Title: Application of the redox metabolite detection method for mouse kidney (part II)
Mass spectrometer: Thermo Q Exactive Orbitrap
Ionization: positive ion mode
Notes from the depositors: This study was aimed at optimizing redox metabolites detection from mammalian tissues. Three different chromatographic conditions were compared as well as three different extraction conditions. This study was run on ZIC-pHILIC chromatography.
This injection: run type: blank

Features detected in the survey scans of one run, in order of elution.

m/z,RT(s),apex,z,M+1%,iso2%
416.191,257,1.1e5,-,-,-
188.129,257,1.1e5,-,-,-
868.342,259,4.0e5,-,-,-
436.160,259,2.9e5,-,-,-
212.072,259,2.2e5,-,-,-
350.326,259,2.2e5,-,-,-
173.165,259,2.1e5,-,-,-
242.284,259,2.1e5,-,-,-
428.240,259,1.5e5,-,-,-
388.197,259,1.5e5,-,-,-
72.915,259,9.9e4,-,-,-
190.099,260,4.0e5,-,-,-
656.755,260,3.5e5,-,-,-
849.329,260,3.2e5,-,-,-
234.134,260,2.4e5,-,-,-
306.300,260,1.9e5,-,-,-
88.112,260,1.9e5,-,-,-
428.158,260,1.7e5,-,-,-
261.112,260,1.7e5,-,-,-
430.072,260,1.6e5,-,-,-
308.279,260,1.5e5,-,-,-
331.186,260,1.5e5,-,-,-
107.070,260,1.2e5,-,-,-
541.704,262,3.1e5,-,-,-
737.334,262,2.2e5,-,-,-
299.143,262,1.8e5,-,-,-
183.113,262,1.8e5,-,-,-
173.154,262,1.2e5,-,-,-
213.123,263,3.5e5,-,-,-
200.184,263,2.1e5,-,-,-
640.238,263,1.9e5,-,-,-
611.185,263,1.9e5,-,-,-
332.005,263,1.7e5,-,-,-
320.170,263,1.3e5,-,-,-
183.102,263,1.2e5,-,-,-
903.819,263,1.2e5,-,-,-
171.172,265,1.9e5,-,-,-
98.060,265,1.9e5,-,-,-
558.696,265,1.7e5,-,-,-
103.956,265,1.7e5,-,-,-
314.160,265,1.5e5,-,-,-
194.156,265,1.2e5,-,-,-
186.124,266,2.6e5,-,-,-
576.411,266,2.4e5,-,-,-
149.117,266,1.8e5,-,-,-
136.112,266,1.3e5,-,-,-
118.069,266,1.0e5,-,-,-
551.210,268,5.2e5,1,24,-
252.123,268,2.9e5,-,-,-
227.139,268,2.3e5,-,-,-
612.182,268,2.0e5,-,-,-
234.083,268,1.6e5,-,-,-
269.149,268,1.5e5,-,-,-
417.040,268,1.3e5,-,-,-
179.064,268,1.0e5,-,-,-
445.666,269,4.4e5,-,-,-
195.084,269,4.2e5,-,-,-
215.157,269,2.7e5,-,-,-
171.054,269,1.9e5,-,-,-
330.615,269,1.6e5,-,-,-
426.181,269,1.6e5,-,-,-
317.171,269,1.5e5,-,-,-
115.112,269,1.3e5,-,-,-
387.195,271,3.6e5,-,-,-
384.213,271,3.2e5,-,-,-
212.067,271,3.2e5,-,-,-
205.086,271,2.4e5,-,-,-
758.221,271,2.1e5,-,-,-
415.210,271,1.8e5,-,-,-
405.221,271,1.8e5,-,-,-
603.466,271,1.7e5,-,-,-
150.113,271,1.4e5,-,-,-
72.916,271,1.4e5,-,-,-
612.284,271,1.2e5,-,-,-
193.134,271,1.2e5,-,-,-
461.139,272,5.5e5,-,-,-
406.209,272,3.6e5,-,-,-
190.100,272,3.2e5,-,-,-
869.338,272,2.6e5,-,-,-
804.375,272,2.1e5,-,-,-
144.138,272,1.7e5,-,-,-
630.494,272,1.5e5,-,-,-
284.331,272,1.4e5,-,-,-
432.238,272,1.4e5,-,-,-
413.683,272,1.3e5,-,-,-
358.201,272,1.2e5,-,-,-
399.347,272,1.0e5,-,-,-
574.432,274,3.5e5,-,-,-
153.091,274,2.1e5,-,-,-
159.085,274,1.7e5,-,-,-
468.390,274,1.4e5,-,-,-
215.139,274,1.3e5,-,-,-
214.180,274,1.3e5,-,-,-
211.097,274,1.2e5,-,-,-
212.014,275,5.9e5,-,-,-
211.169,275,2.3e5,-,-,-
212.062,275,2.1e5,-,-,-
128.082,275,1.6e5,-,-,-
125.096,275,1.3e5,-,-,-
400.306,275,1.2e5,-,-,-
376.197,275,1.2e5,-,-,-
178.986,277,5.2e5,-,-,-
193.002,277,3.6e5,-,-,-
164.971,277,2.9e5,-,-,-
212.073,277,2.4e5,-,-,-
115.964,277,2.4e5,-,-,-
354.158,277,2.1e5,-,-,-
148.084,277,1.6e5,-,-,-
157.122,277,1.5e5,-,-,-
336.310,277,1.4e5,-,-,-
269.113,277,1.2e5,-,-,-
131.070,277,1.2e5,-,-,-
282.049,277,1.1e5,-,-,-
180.982,278,2.4e5,-,-,-
185.117,278,2.1e5,-,-,-
250.086,278,1.3e5,-,-,-
186.222,280,1.9e5,-,-,-
170.081,280,1.2e5,-,-,-
200.237,280,1.1e5,-,-,-
304.175,281,3.2e5,-,-,-
178.131,281,2.0e5,-,-,-
98.984,281,1.4e5,-,-,-
190.126,281,1.4e5,-,-,-
174.112,281,1.2e5,-,-,-
224.186,281,1.2e5,-,-,-
265.179,281,9.8e4,-,-,-
212.115,283,3.3e5,-,-,-
421.322,283,2.0e5,-,-,-
656.581,283,1.3e5,-,-,-
122.096,283,9.8e4,-,-,-
195.084,284,3.9e5,-,-,-
212.034,284,1.5e5,-,-,-
256.059,284,1.3e5,-,-,-
332.005,284,1.2e5,-,-,-
212.518,284,1.1e5,-,-,-
111.055,284,1.1e5,-,-,-
405.300,284,9.4e4,-,-,-
332.170,284,9.1e4,-,-,-
176.092,285,3.1e5,-,-,-
149.060,285,1.4e5,-,-,-
359.122,285,1.3e5,-,-,-
251.054,285,1.2e5,-,-,-
448.350,285,1.0e5,-,-,-
169.086,285,9.5e4,-,-,-
659.253,285,9.3e4,-,-,-
223.096,285,9.2e4,-,-,-
194.075,287,4.4e5,-,-,-
127.075,287,1.3e5,-,-,-
212.148,287,1.2e5,-,-,-
104.067,288,2.7e5,-,-,-
492.405,288,2.6e5,-,-,-
167.092,288,2.0e5,-,-,-
149.117,288,1.3e5,-,-,-
97.991,288,1.2e5,-,-,-
573.492,288,1.2e5,-,-,-
538.163,290,2.1e5,-,-,-
305.251,290,1.4e5,-,-,-
120.089,290,1.3e5,-,-,-
70.065,290,1.2e5,-,-,-
155.118,290,1.0e5,-,-,-
120.056,291,2.1e5,-,-,-
107.070,291,2.0e5,-,-,-
268.190,291,1.6e5,-,-,-
115.112,291,1.5e5,-,-,-
212.069,291,1.5e5,-,-,-
550.217,291,1.4e5,-,-,-
206.102,291,1.1e5,-,-,-
259.165,291,9.9e4,-,-,-
142.098,293,1.8e5,-,-,-
124.039,293,1.3e5,-,-,-
212.179,294,5.9e5,-,-,-
194.094,294,3.5e5,-,-,-
154.086,294,2.5e5,-,-,-
171.173,294,1.9e5,-,-,-
159.085,294,1.4e5,-,-,-
216.095,294,1.4e5,-,-,-
103.956,294,1.3e5,-,-,-
173.154,294,1.1e5,-,-,-
210.113,294,1.1e5,-,-,-
231.159,294,1.1e5,-,-,-
162.099,296,2.3e5,-,-,-
212.119,296,2.1e5,-,-,-
234.134,296,1.9e5,-,-,-
186.185,296,1.7e5,-,-,-
338.342,296,1.5e5,-,-,-
232.041,296,1.5e5,-,-,-
235.154,296,1.2e5,-,-,-
123.010,296,1.2e5,-,-,-
421.200,296,1.2e5,-,-,-
144.113,296,1.1e5,-,-,-
630.494,297,1.7e5,-,-,-
280.105,297,1.4e5,-,-,-
600.520,297,1.4e5,-,-,-
200.237,297,1.2e5,-,-,-
876.798,297,1.2e5,-,-,-
464.143,299,1.5e5,-,-,-
399.347,299,1.5e5,-,-,-
396.168,299,1.4e5,-,-,-
593.289,299,1.3e5,-,-,-
647.749,299,1.3e5,-,-,-
